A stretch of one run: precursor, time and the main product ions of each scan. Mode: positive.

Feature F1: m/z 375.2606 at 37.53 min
mz,intensity
127.035,29
156.077,15
159.041,26
171.076,31
185.095,14
243.142,17
248.099,14
249.110,100
284.288,17
290.150,21
307.218,14
318.314,14
342.317,16
373.459,14

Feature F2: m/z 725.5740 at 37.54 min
mz,intensity
146.981,21
226.950,12
305.278,9
337.270,25
363.293,11
375.250,59
376.253,10
520.516,9
531.275,9
542.490,67
543.488,14
666.481,100
667.484,43
668.485,17

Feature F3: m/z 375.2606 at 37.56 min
mz,intensity
111.043,36
155.065,13
157.061,11
159.043,12
234.208,16
235.130,12
248.089,12
249.108,100
250.109,16
259.981,12
276.792,12
283.261,11
304.284,16
318.378,17

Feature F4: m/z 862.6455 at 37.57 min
mz,intensity
256.255,4
264.269,45
265.270,9
282.276,10
502.496,12
503.503,9
504.508,3
520.508,100
521.513,38
522.509,9
538.525,5
666.474,3
725.553,4
844.608,3

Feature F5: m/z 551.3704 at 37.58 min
mz,intensity
104.108,35
125.000,8
184.073,100
185.075,8
240.100,3
258.108,2
270.281,8
283.261,3
298.312,2
311.299,3
367.320,3
465.247,3
491.248,2
533.373,2

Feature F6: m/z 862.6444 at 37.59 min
mz,intensity
226.949,4
264.268,40
265.274,4
282.277,6
491.513,3
502.501,20
503.503,11
504.509,4
520.508,100
521.511,49
522.517,12
725.561,8
726.547,5
844.610,6

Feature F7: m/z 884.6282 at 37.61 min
mz,intensity
184.069,25
226.948,72
227.952,25
242.934,26
272.164,28
362.924,100
430.908,26
474.898,27
512.335,25
572.375,23
574.362,23
697.475,31
725.575,28
793.601,25

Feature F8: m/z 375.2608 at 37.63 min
mz,intensity
111.041,20
112.050,11
127.033,14
155.067,11
171.078,21
248.104,15
249.110,100
250.119,17
251.124,12
264.272,12
288.173,12
309.718,13
371.093,12
373.690,11

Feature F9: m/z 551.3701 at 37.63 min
mz,intensity
104.107,43
125.001,4
184.073,100
185.077,7
186.079,3
258.111,9
270.277,9
271.281,4
283.261,6
284.261,3
298.309,6
311.295,8
367.321,4
532.370,5

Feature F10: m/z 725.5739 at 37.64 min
mz,intensity
104.109,7
146.981,15
226.955,12
362.924,10
363.289,14
375.250,100
376.253,26
542.491,63
543.489,24
544.495,13
666.481,98
667.486,51
668.486,10
681.490,9

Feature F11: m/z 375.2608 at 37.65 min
mz,intensity
106.949,9
111.044,13
127.036,19
156.076,15
158.085,9
159.039,18
160.043,9
171.079,13
185.095,19
248.100,9
249.109,100
250.114,29
289.139,15
330.290,10

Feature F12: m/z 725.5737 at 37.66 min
mz,intensity
146.980,9
178.114,6
226.947,13
337.271,8
363.291,18
375.251,61
376.252,17
502.511,7
542.489,50
543.494,14
544.497,7
666.481,100
667.487,32
668.488,8

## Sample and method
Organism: Homo sapiens
Instrument: maXis
Method: maXis instrument, HPLC
Material: sputum
Clinical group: cystic fibrosis
Dataset: CF sputum HPLC CF v non-CF maxis
Accession: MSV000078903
